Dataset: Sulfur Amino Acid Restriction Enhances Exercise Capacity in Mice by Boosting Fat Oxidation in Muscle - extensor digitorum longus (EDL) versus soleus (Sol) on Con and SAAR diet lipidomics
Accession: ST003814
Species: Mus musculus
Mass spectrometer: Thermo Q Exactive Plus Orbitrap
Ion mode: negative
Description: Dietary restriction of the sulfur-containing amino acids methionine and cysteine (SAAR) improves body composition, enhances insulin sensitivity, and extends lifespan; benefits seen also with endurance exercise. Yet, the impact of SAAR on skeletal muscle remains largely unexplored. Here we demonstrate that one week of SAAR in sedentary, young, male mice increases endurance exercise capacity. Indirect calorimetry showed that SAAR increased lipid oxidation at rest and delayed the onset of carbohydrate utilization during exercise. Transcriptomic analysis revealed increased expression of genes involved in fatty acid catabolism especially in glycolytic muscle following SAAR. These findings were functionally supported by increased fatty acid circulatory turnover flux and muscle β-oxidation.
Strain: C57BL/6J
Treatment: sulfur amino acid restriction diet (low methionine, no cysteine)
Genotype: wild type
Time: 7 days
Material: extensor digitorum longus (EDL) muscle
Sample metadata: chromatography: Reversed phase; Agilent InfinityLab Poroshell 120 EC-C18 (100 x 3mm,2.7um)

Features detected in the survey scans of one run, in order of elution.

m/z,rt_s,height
701.585,896,4.3e4
301.217,896,4.3e4
427.354,896,3.6e4
930.542,898,1.0e5
202.903,898,6.0e4
906.458,898,5.6e4
666.963,898,5.2e4
269.103,898,3.8e4
429.212,898,3.8e4
665.966,899,6.5e4
239.093,899,5.4e4
800.499,899,5.4e4
211.063,899,5.0e4
473.399,900,8.7e4
239.060,900,6.8e4
829.536,900,6.2e4
379.083,900,5.6e4
270.252,900,4.2e4
212.849,900,4.1e4
343.213,900,4.0e4
663.630,902,7.6e4
467.410,902,7.2e4
834.604,902,6.6e4
906.541,902,6.2e4
649.514,903,1.1e5
902.610,903,6.9e4
283.417,903,6.0e4
543.441,903,5.2e4
952.626,903,4.2e4
697.588,905,1.1e5
843.659,905,6.4e4
283.110,905,6.0e4
675.537,905,5.2e4
349.242,905,4.4e4
692.960,905,4.1e4
791.762,906,1.0e5
906.622,906,9.4e4
864.535,906,7.0e4
338.240,906,4.6e4
290.969,906,3.3e4
